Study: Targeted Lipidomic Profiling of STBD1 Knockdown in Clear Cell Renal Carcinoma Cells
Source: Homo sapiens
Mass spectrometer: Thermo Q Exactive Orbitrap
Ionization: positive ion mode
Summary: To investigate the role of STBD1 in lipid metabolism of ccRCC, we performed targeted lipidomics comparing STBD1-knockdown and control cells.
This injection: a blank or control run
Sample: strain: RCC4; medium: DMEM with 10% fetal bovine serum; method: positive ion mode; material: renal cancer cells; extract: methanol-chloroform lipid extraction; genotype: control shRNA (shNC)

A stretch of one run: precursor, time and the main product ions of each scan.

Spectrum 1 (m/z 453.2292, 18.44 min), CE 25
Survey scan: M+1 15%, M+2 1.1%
102.1283 100

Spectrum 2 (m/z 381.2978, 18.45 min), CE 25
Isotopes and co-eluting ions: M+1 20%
95.0041 23
103.9267 28
129.1529 24
381.2990 100

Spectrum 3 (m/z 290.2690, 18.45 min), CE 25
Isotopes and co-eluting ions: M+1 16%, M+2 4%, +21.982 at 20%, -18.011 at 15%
85.0735 3
232.9822 4
242.2485 12
290.2677 100

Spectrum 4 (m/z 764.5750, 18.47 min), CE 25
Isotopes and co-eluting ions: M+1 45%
102.1283 100

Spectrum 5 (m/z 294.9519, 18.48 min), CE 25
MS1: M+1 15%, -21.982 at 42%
81.0707 26
109.1017 26
277.2149 28
294.9511 100

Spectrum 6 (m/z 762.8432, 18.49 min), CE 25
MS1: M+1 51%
75.9196 12
110.9540 10
157.1927 9
170.0361 9
184.0733 17
286.3111 13
356.3881 12
520.5814 100
579.2134 21
579.2983 24
762.8342 13

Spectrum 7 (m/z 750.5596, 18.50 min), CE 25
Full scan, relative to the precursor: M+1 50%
88.1128 100
109.8836 3
131.9033 3
167.0913 4
182.9775 3
206.9473 4
234.2182 3
350.0564 4
453.9503 4

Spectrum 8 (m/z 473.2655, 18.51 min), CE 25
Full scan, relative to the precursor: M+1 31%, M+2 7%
97.0302 84
129.8232 85
158.1211 93
354.8436 100
454.1446 95

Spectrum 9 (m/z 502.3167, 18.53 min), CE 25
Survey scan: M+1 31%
88.1127 100
97.4799 13
97.4856 11
110.6634 7
192.6725 8
268.5508 7
486.9365 8

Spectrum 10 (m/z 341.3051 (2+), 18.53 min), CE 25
80.4410 21
95.0860 65
97.4828 100
117.3140 25
263.2740 27
341.3045 52
602.6750 28

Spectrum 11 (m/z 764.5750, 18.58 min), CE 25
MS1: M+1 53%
102.1283 100

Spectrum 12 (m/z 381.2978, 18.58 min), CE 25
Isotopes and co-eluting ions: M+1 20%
184.7759 26
318.3401 22
326.9402 24
381.3000 100

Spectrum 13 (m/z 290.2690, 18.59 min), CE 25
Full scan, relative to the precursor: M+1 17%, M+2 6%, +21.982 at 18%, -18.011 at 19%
218.2429 3
242.2482 12
290.2674 100

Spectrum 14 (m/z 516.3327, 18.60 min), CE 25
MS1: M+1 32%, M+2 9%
84.3653 16
95.9204 19
97.4850 16
102.1281 100

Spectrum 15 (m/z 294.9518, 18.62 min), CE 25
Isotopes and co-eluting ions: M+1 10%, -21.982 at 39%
84.9279 15
97.4814 47
98.4054 16
112.2423 18
158.3024 20
230.4528 17
277.2162 47
294.9521 100

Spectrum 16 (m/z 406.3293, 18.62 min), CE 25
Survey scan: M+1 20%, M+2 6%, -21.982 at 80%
85.6119 14
95.8509 13
109.2007 15
123.2078 15
166.1173 17
360.3236 86
406.3281 100

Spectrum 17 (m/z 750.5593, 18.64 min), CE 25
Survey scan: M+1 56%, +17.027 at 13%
88.1128 100
109.8635 4
168.0910 3

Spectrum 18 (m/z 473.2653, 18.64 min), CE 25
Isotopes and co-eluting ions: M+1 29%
80.9482 100
190.9842 92
209.8575 83
311.2162 90
346.9204 88

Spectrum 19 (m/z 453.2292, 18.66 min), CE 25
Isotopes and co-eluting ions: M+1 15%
102.1283 100

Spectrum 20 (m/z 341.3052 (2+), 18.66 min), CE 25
82.9142 29
84.4665 25
95.0861 100
97.4847 49
97.8007 31
109.1016 52
139.7670 28
141.0914 32
149.7565 30
153.8940 27
191.8767 31
275.5015 36
282.6835 30
299.2579 75
311.5800 34
341.3055 57
465.2496 30

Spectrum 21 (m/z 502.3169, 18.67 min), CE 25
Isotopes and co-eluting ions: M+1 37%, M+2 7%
88.1128 100
97.4842 29
120.5447 10
128.6499 10
192.5843 10
231.7051 11
244.6296 9
372.6555 12

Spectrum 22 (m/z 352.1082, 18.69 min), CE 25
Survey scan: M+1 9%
91.0258 4
102.1283 100
170.1180 4

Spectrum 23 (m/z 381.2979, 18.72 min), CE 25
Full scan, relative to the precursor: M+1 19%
84.1052 41
331.1417 47
367.0801 44
381.2992 100

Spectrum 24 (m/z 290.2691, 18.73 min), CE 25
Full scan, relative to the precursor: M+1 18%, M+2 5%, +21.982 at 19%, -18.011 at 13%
94.0132 4
221.1173 4
242.2485 12
290.2673 100

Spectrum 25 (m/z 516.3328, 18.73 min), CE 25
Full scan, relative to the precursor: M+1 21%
102.1283 100
110.8124 15
112.7481 13
135.2109 15
156.7256 14
178.1456 14
190.5723 14
474.9798 16

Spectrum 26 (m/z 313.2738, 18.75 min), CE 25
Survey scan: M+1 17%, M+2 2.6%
80.9487 34
83.0863 33
95.0860 39
111.1169 21
113.0596 19
113.0961 22
123.1167 25
123.9436 17
151.1479 22
217.1955 20
271.2270 62
313.2721 100

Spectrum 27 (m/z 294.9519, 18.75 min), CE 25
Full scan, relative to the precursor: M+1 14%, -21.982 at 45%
127.1131 19
269.8369 21
294.9507 100

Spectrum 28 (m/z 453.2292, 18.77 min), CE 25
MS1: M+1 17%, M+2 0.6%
102.1283 100

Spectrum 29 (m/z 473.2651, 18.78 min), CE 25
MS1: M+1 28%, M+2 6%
76.1272 26
97.4817 100
186.8578 26
222.8400 29
400.6459 28

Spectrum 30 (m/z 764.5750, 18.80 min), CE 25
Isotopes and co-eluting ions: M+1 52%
102.1283 100
